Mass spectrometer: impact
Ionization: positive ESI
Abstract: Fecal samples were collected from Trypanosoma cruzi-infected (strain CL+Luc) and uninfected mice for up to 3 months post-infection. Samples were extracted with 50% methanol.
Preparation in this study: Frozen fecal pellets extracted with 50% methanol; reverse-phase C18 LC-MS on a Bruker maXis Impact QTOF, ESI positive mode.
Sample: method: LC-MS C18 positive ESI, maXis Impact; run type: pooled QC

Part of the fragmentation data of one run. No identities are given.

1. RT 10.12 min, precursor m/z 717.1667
87.050=49.4%
89.063=41.1%
99.084=42.8%
108.092=43.5%
115.080=89.0%
117.095=81.9%
133.089=44.8%
157.127=65.8%
175.138=100.0%
233.179=49.9%
313.201=54.8%
389.254=42.3%
417.273=42.1%
439.281=42.8%
446.287=43.3%
453.291=45.3%
463.285=51.9%
468.298=58.7%
475.314=51.6%
482.311=44.3%
637.412=54.1%
668.125=43.0%
668.789=79.0%
681.435=46.2%
695.453=43.8%
697.467=54.3%
709.474=46.2%
713.471=44.3%
714.466=40.6%
715.473=40.1%

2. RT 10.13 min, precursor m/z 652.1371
99.085=54.3%
117.095=82.7%
157.127=69.2%
175.137=62.3%
186.128=54.0%
233.178=44.8%
380.246=38.3%
388.248=45.6%
389.253=95.7%
405.246=70.2%
409.268=53.1%
446.289=62.2%
447.295=96.7%
463.285=46.8%
475.308=49.0%
504.329=60.4%
505.336=100.0%
563.373=60.3%
621.417=84.3%
637.420=38.7%
648.437=38.5%
648.769=91.0%
649.103=68.3%
649.428=52.0%

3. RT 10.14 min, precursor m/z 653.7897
117.095=86.8%
157.128=56.5%
175.138=66.3%
313.203=44.3%
389.252=77.1%
405.249=45.7%
409.273=57.8%
417.268=54.2%
438.290=42.7%
446.288=50.7%
447.296=100.0%
467.312=42.8%
505.338=79.4%
563.378=76.6%
579.371=40.8%
621.419=72.9%
637.415=49.8%
651.426=42.3%
651.940=53.3%
652.194=68.3%

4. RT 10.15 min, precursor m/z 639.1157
81.036=29.1%
87.049=40.8%
99.085=44.9%
108.090=43.3%
115.079=28.4%
117.096=70.6%
137.111=27.0%
157.128=37.0%
175.137=46.5%
233.179=28.2%
255.161=25.5%
389.254=58.8%
405.246=29.4%
419.267=40.4%
447.294=71.4%
448.299=24.5%
477.308=26.1%
482.316=31.3%
505.338=54.7%
563.381=46.9%
593.387=32.8%
621.421=31.3%
635.427=24.7%
635.668=27.4%
635.922=35.1%
636.936=56.7%
637.188=99.0%
637.436=100.0%

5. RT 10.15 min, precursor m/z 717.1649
87.050=36.5%
99.085=43.1%
117.095=100.0%
133.090=56.2%
151.091=37.6%
157.128=76.0%
175.136=77.7%
177.115=39.9%
233.179=45.5%
389.255=45.5%
417.268=45.9%
424.274=52.6%
446.292=43.1%
447.294=45.1%
475.310=50.9%
482.312=41.4%
504.336=41.2%
505.338=41.6%
541.348=36.5%
621.413=39.7%
637.408=41.8%
663.104=40.8%
679.463=46.4%
713.462=35.8%
715.471=48.9%

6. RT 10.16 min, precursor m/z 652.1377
81.037=34.0%
117.095=100.0%
133.091=42.1%
175.137=48.5%
313.204=46.1%
331.211=33.2%
380.248=38.6%
388.249=53.3%
389.256=69.5%
405.248=39.4%
409.273=50.0%
417.265=38.6%
446.288=50.5%
447.295=86.0%
463.293=34.3%
475.305=59.6%
496.333=35.4%
504.328=49.0%
505.336=61.9%
563.376=69.2%
621.420=40.0%
637.415=56.2%
648.431=33.1%
648.766=84.5%
649.104=82.2%
649.441=61.5%

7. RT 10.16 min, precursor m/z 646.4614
117.097=90.0%
133.091=29.7%
157.125=37.0%
175.137=53.7%
186.128=36.8%
191.132=48.9%
233.181=29.8%
313.202=52.5%
331.214=33.2%
347.206=34.2%
351.230=54.0%
359.229=34.2%
371.244=29.4%
380.252=66.0%
388.243=45.3%
389.255=63.8%
405.247=47.0%
409.270=49.5%
409.769=31.3%
417.266=97.9%
417.767=37.2%
438.288=44.7%
438.795=33.9%
446.290=55.6%
447.294=100.0%
463.287=30.3%
467.310=40.6%
475.307=48.0%
475.814=36.5%
503.320=29.7%
504.326=40.3%
504.836=29.4%
505.338=53.4%
521.330=30.5%
563.377=36.6%
621.415=39.6%

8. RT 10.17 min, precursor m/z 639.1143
87.048=35.7%
108.090=55.5%
117.095=78.9%
157.107=35.6%
175.138=52.5%
361.221=42.6%
389.255=75.4%
419.264=35.5%
424.275=43.2%
438.291=39.7%
447.295=90.6%
453.301=33.0%
477.304=40.4%
505.336=43.5%
563.380=46.0%
621.416=37.7%
635.920=34.5%
636.934=72.4%
637.189=100.0%
637.436=97.1%

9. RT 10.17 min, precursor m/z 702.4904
87.051=29.1%
89.064=29.4%
115.079=35.3%
117.095=78.0%
137.114=32.9%
157.127=71.2%
175.136=84.2%
233.179=29.4%
361.223=33.9%
389.251=40.0%
405.250=39.4%
417.268=45.1%
419.263=29.0%
424.271=41.0%
446.282=42.1%
447.296=44.6%
468.302=30.2%
505.334=34.8%
653.438=29.4%
653.778=41.8%
682.451=30.5%
699.462=100.0%
699.721=42.1%
699.956=35.1%
700.221=32.8%
700.459=34.2%
700.711=65.3%

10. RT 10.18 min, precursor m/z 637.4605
99.085=32.1%
117.096=49.5%
175.136=33.7%
366.232=24.2%
389.253=57.7%
395.251=23.3%
409.266=39.5%
424.271=33.2%
438.290=25.3%
447.294=54.2%
453.293=39.4%
482.317=26.7%
505.336=48.8%
535.344=22.7%
563.381=34.7%
593.392=23.3%
621.419=50.6%
634.426=37.3%
634.916=86.1%
635.169=100.0%
635.418=93.5%
635.668=45.8%
635.924=22.2%

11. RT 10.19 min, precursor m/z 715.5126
87.049=10.8%
99.085=11.8%
108.090=9.2%
115.080=9.7%
117.095=21.1%
133.090=9.3%
157.128=15.0%
175.134=18.5%
186.129=11.3%
233.178=14.4%
380.249=11.0%
389.255=12.4%
438.287=12.7%
447.294=24.5%
454.284=11.9%
483.306=11.6%
496.332=10.0%
505.339=14.7%
512.331=12.8%
541.350=11.2%
563.377=11.0%
621.416=12.1%
653.409=11.5%
679.462=16.9%
711.463=12.0%
711.807=73.6%
712.143=100.0%
712.474=75.6%
712.814=24.9%
713.146=24.8%

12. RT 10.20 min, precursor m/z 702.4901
81.037=37.5%
99.086=41.8%
108.090=76.0%
115.079=67.0%
117.096=100.0%
133.090=46.2%
157.127=49.9%
175.137=75.9%
374.232=38.5%
389.253=45.2%
432.271=43.6%
446.288=40.9%
447.289=70.3%
505.330=50.9%
621.419=51.5%
679.465=46.6%
699.467=41.1%
699.729=52.8%
699.969=46.0%

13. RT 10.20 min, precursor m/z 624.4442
108.090=3.6%
117.095=3.7%
447.292=2.8%
475.996=2.4%
477.987=3.9%
540.005=9.9%
558.019=3.9%
621.420=3.8%
622.029=100.0%

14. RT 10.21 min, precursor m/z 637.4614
87.049=27.0%
117.096=40.9%
175.139=30.2%
233.178=27.7%
313.201=29.9%
361.223=24.6%
389.249=45.0%
409.271=28.1%
424.273=40.4%
438.291=25.5%
447.296=55.1%
453.298=25.5%
505.331=42.6%
511.840=26.4%
563.379=28.1%
593.382=28.2%
621.421=28.0%
634.428=41.2%
634.919=60.4%
635.165=100.0%
635.422=83.8%
635.671=47.3%

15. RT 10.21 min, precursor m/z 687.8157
87.049=15.1%
99.086=13.1%
108.091=21.6%
115.079=24.1%
117.095=33.7%
137.111=12.4%
157.127=20.8%
175.136=17.3%
186.130=12.2%
233.178=15.1%
366.234=17.0%
389.250=14.6%
419.263=10.6%
424.276=20.7%
435.257=12.9%
447.294=19.0%
505.336=17.3%
563.387=16.7%
593.384=10.8%
621.416=10.7%
651.428=14.7%
668.121=12.0%
668.449=13.4%
671.448=15.4%
671.692=14.3%
671.943=16.8%
684.465=53.9%
684.718=82.4%
684.775=14.5%
684.962=100.0%
685.215=77.2%
685.465=63.8%
685.715=37.0%
685.958=13.1%

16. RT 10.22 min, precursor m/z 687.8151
81.036=14.8%
87.050=19.5%
99.084=26.4%
108.092=23.4%
115.080=32.2%
117.095=43.1%
137.112=14.8%
157.126=22.0%
175.137=37.2%
177.116=15.7%
233.179=26.7%
361.226=16.1%
391.237=16.5%
395.250=16.5%
424.285=18.2%
447.296=35.5%
453.294=17.5%
505.337=18.9%
563.379=22.0%
621.428=16.6%
638.773=15.0%
668.448=16.5%
679.457=18.9%
684.465=30.1%
684.718=64.3%
684.966=100.0%
685.216=95.0%
685.464=78.0%
685.714=57.4%
685.972=28.7%

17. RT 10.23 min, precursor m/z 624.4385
117.096=3.1%
175.137=2.2%
389.256=2.3%
447.297=2.6%
475.996=2.5%
477.989=4.0%
505.336=2.7%
540.006=10.0%
558.012=3.5%
563.385=2.7%
621.421=5.1%
622.030=100.0%

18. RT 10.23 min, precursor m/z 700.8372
99.086=13.8%
117.096=24.9%
133.090=13.2%
151.089=12.3%
175.136=15.5%
186.129=13.1%
389.250=23.4%
403.250=17.0%
409.268=19.4%
431.281=12.2%
432.271=15.5%
438.289=12.2%
447.293=18.8%
461.294=22.1%
461.798=12.5%
467.308=16.5%
490.315=15.0%
505.338=19.4%
563.378=16.6%
621.420=21.5%
667.424=20.0%
679.461=20.9%
697.129=67.4%
697.467=100.0%
697.804=90.5%
698.133=39.8%
698.480=18.2%

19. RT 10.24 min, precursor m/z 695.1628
99.086=31.1%
117.095=81.4%
133.090=29.0%
151.089=35.7%
157.126=39.5%
175.139=40.7%
233.180=38.1%
313.202=30.9%
319.177=38.0%
351.224=28.5%
374.230=57.4%
377.221=35.1%
380.249=42.9%
381.243=32.8%
389.254=54.9%
403.254=45.2%
409.268=31.2%
432.270=66.5%
438.291=37.6%
447.293=54.2%
461.293=59.7%
467.313=41.2%
468.299=34.2%
490.313=44.9%
505.337=47.7%
519.339=66.2%
519.837=28.6%
548.363=44.5%
638.769=71.2%
639.102=100.0%
639.437=50.0%
672.793=29.6%
673.454=29.8%
692.451=37.6%
692.800=44.0%
693.457=68.2%

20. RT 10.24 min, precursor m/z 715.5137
99.086=8.3%
117.095=9.8%
133.090=9.7%
157.106=8.3%
157.127=10.6%
175.137=11.7%
363.202=9.2%
371.244=9.3%
380.249=16.7%
389.253=17.1%
409.272=9.0%
425.266=15.8%
438.290=10.2%
447.296=18.3%
454.281=11.1%
467.310=10.9%
483.309=12.0%
505.335=21.3%
512.329=10.3%
563.383=12.1%
621.417=17.8%
671.691=9.2%
679.458=9.8%
687.466=11.6%
687.800=15.6%
688.140=10.4%
711.459=8.8%
711.804=87.9%
712.142=100.0%
712.479=57.5%
712.807=29.6%
713.465=10.7%

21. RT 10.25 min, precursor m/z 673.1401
87.050=18.9%
99.085=25.5%
108.092=25.0%
115.080=19.2%
117.096=41.6%
157.127=22.1%
175.137=32.1%
186.128=13.8%
233.180=23.8%
389.249=12.4%
438.288=11.9%
447.296=14.4%
505.337=23.9%
562.373=11.1%
563.380=13.2%
621.417=17.2%
653.440=11.9%
654.118=11.9%
671.442=100.0%

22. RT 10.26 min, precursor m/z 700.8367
117.097=16.4%
157.126=11.4%
175.137=13.5%
233.180=11.0%
331.212=13.1%
374.232=12.3%
380.245=10.2%
389.254=19.7%
403.252=11.2%
409.269=10.4%
432.274=18.1%
438.291=16.9%
447.294=21.5%
461.297=13.7%
490.315=23.4%
505.335=18.0%
519.336=12.5%
548.354=13.0%
563.383=17.2%
609.383=11.1%
621.419=12.6%
667.425=11.2%
679.462=15.0%
697.133=65.1%
697.466=97.3%
697.801=100.0%
698.132=36.2%
698.479=19.9%

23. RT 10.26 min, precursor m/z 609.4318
87.049=27.0%
99.084=29.8%
108.090=78.1%
115.080=29.0%
117.095=62.5%
137.112=26.5%
157.126=55.0%
166.134=22.8%
175.137=43.1%
233.181=32.9%
371.256=22.1%
380.247=33.7%
389.257=69.4%
409.269=30.1%
409.774=20.3%
429.278=20.0%
433.277=24.2%
447.294=100.0%
491.323=25.2%
496.333=23.4%
505.338=48.3%
563.379=33.2%
564.382=30.4%
606.391=28.5%
607.398=36.2%

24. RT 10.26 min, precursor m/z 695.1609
117.095=72.5%
151.089=40.3%
175.137=46.5%
186.129=32.8%
233.180=26.3%
331.214=27.9%
345.207=29.8%
374.234=28.8%
377.220=26.7%
380.247=36.1%
389.253=30.2%
403.255=33.0%
409.270=40.3%
431.283=26.2%
432.270=49.4%
432.778=26.8%
433.277=33.8%
435.260=35.5%
438.293=47.9%
447.295=42.1%
461.295=57.5%
461.798=28.8%
490.311=53.2%
490.814=26.6%
505.334=36.1%
519.333=31.0%
638.768=37.3%
639.099=31.7%
639.433=32.0%
672.790=100.0%
673.123=90.5%
673.456=81.0%
673.793=44.3%
692.785=32.5%
693.125=36.5%
693.454=37.0%

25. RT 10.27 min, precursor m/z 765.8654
87.050=2.4%
115.081=2.7%
117.095=4.0%
175.137=2.3%
389.254=2.1%
409.268=3.3%
468.313=2.2%
496.338=2.3%
687.467=2.1%
687.799=2.6%
711.467=3.0%
711.810=2.4%
716.810=2.9%
721.484=2.1%
721.734=2.1%
764.081=2.8%
764.195=100.0%

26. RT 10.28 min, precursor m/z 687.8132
117.096=73.1%
175.136=57.0%
233.177=41.8%
381.240=41.6%
389.253=60.1%
409.271=53.1%
410.264=36.1%
438.288=34.2%
439.283=44.3%
447.298=55.8%
467.306=33.9%
468.305=45.9%
497.325=41.1%
505.335=78.2%
563.380=54.2%
621.414=40.1%
679.462=59.3%
681.439=34.9%
684.466=34.7%
684.719=78.4%
684.959=100.0%
685.215=60.3%
685.464=71.0%

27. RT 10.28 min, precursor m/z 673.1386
108.090=54.0%
115.080=53.4%
117.096=100.0%
157.127=46.8%
175.137=66.3%
233.177=36.1%
313.199=39.5%
347.206=38.1%
380.249=35.4%
389.251=47.5%
405.243=40.9%
438.289=45.1%
446.284=41.4%
447.292=86.1%
463.284=36.6%
467.309=41.7%
475.310=44.2%
504.333=36.7%
505.337=90.7%
563.378=47.3%
621.418=56.6%
671.439=91.4%

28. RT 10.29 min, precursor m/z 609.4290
87.050=33.7%
108.089=36.1%
115.081=30.9%
117.095=75.5%
137.113=39.0%
175.135=40.2%
233.181=34.6%
371.243=37.3%
380.247=34.7%
389.254=98.9%
409.275=42.5%
438.290=32.8%
447.297=100.0%
467.317=73.7%
496.335=42.9%
505.331=64.5%
563.378=73.6%
606.390=32.3%
607.396=44.9%

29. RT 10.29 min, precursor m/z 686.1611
99.085=17.1%
117.096=25.3%
175.135=13.0%
177.117=13.6%
389.251=26.2%
410.256=15.5%
439.281=13.9%
447.295=32.1%
468.300=16.8%
497.325=17.9%
505.335=28.9%
526.346=15.1%
555.362=15.6%
563.382=22.6%
621.418=17.2%
623.393=16.9%
679.457=29.3%
680.466=13.9%
682.453=52.4%
682.701=20.0%
682.788=100.0%
682.948=16.2%
683.127=73.0%
683.459=36.3%
683.795=13.6%
684.464=22.1%

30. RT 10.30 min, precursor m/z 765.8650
99.085=2.5%
117.096=3.7%
157.126=2.7%
175.139=3.9%
380.247=3.0%
389.253=3.0%
409.269=2.9%
447.288=3.2%
467.810=3.1%
469.293=2.5%
496.335=2.6%
505.336=3.2%
563.384=2.6%
621.412=2.2%
679.461=2.4%
687.464=3.9%
687.794=2.7%
702.469=2.4%
721.487=2.1%
736.159=2.2%
736.506=2.2%
750.834=4.0%
751.164=3.1%
755.496=2.4%
764.194=100.0%

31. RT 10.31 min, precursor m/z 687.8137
99.085=40.3%
117.096=81.1%
175.137=48.3%
389.253=75.3%
409.268=50.8%
410.257=43.5%
438.292=50.2%
439.278=55.0%
447.294=58.2%
467.307=47.2%
468.299=68.3%
497.322=44.4%
505.338=48.0%
526.343=52.4%
555.363=54.3%
563.377=45.9%
621.417=55.6%
623.400=41.3%
672.792=45.3%
679.460=58.0%
681.440=41.6%
684.466=42.9%
684.717=93.3%
684.966=89.2%
685.218=100.0%
685.460=60.7%
685.708=42.6%
686.200=39.9%

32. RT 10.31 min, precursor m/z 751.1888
99.084=91.9%
108.089=82.4%
115.080=60.5%
117.095=74.0%
133.092=89.2%
157.127=78.7%
175.137=84.1%
233.179=92.6%
425.266=48.3%
432.267=52.7%
433.280=54.1%
439.282=60.5%
447.290=56.4%
453.292=58.5%
461.791=48.0%
475.305=94.3%
497.321=56.7%
548.358=48.3%
563.376=59.8%
621.414=98.6%
672.790=88.1%
673.128=83.5%
673.460=57.4%
702.139=67.6%
702.808=53.4%
710.734=66.9%
723.491=51.7%
736.495=61.1%
739.481=47.6%
747.504=50.0%
749.513=100.0%

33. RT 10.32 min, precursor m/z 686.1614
117.097=22.4%
175.137=16.9%
313.203=13.1%
380.250=12.3%
389.253=28.0%
409.268=13.3%
438.283=17.0%
439.283=19.8%
447.293=31.2%
468.303=17.6%
497.322=17.9%
505.334=26.3%
563.380=19.9%
621.417=27.3%
679.462=26.3%
681.438=21.9%
682.454=62.0%
682.790=100.0%
682.949=17.0%
683.120=88.4%
683.460=34.4%
684.466=22.0%

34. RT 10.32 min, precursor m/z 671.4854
117.095=72.6%
157.125=34.4%
175.138=49.6%
233.178=32.5%
380.249=34.1%
388.245=35.3%
389.252=57.7%
405.250=41.7%
409.271=37.1%
417.265=59.1%
438.293=34.9%
446.288=42.3%
447.296=100.0%
475.311=35.1%
491.320=33.1%
504.329=45.8%
505.338=66.9%
533.346=33.8%
563.380=52.1%
621.418=67.1%
668.115=66.3%
668.447=88.4%
668.787=36.6%

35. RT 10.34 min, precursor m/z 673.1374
117.096=86.2%
175.137=51.6%
389.253=100.0%
417.267=55.6%
446.291=50.8%
447.294=83.0%
475.309=66.2%
505.338=62.2%
563.374=73.8%
621.418=56.8%
671.441=74.8%

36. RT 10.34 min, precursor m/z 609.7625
313.201=44.7%
331.212=60.6%
389.251=100.0%
438.291=46.0%
447.296=95.8%
505.337=82.3%
563.378=78.7%

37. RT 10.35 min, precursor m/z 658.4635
87.048=45.1%
108.089=39.9%
117.094=78.0%
157.129=37.7%
175.138=73.2%
233.178=42.7%
361.224=34.9%
389.253=68.7%
395.254=45.7%
409.268=49.2%
424.276=39.3%
438.289=44.7%
447.294=100.0%
453.294=38.9%
482.314=43.1%
482.815=40.6%
505.338=54.7%
563.376=75.2%
621.422=63.8%

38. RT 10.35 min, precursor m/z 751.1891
87.050=38.9%
115.082=45.4%
117.096=100.0%
157.126=42.7%
175.137=76.4%
186.128=51.9%
233.178=40.8%
349.188=35.2%
360.218=31.4%
389.254=49.2%
409.266=31.8%
447.287=61.9%
476.303=59.4%
505.334=69.3%
512.328=36.2%
534.839=32.0%
563.373=74.1%
563.867=35.0%
621.420=67.2%
650.424=31.4%
665.440=32.4%
672.792=42.5%
673.137=47.1%
673.463=33.9%
679.464=52.5%
708.216=47.9%
710.481=40.4%
721.481=52.1%
736.161=74.5%
736.495=47.7%
737.506=55.7%
749.527=36.4%

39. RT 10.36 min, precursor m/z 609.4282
117.095=40.6%
380.250=34.7%
389.256=77.1%
409.272=45.6%
438.290=52.6%
447.294=100.0%
467.309=35.3%
505.336=45.6%
563.382=62.1%

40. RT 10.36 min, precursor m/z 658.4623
117.096=98.0%
175.137=46.4%
389.250=60.1%
409.264=43.2%
438.292=67.1%
438.796=47.2%
447.293=100.0%
453.292=55.0%
482.317=45.3%
505.336=72.9%
563.377=62.3%
621.421=64.0%
651.433=53.7%
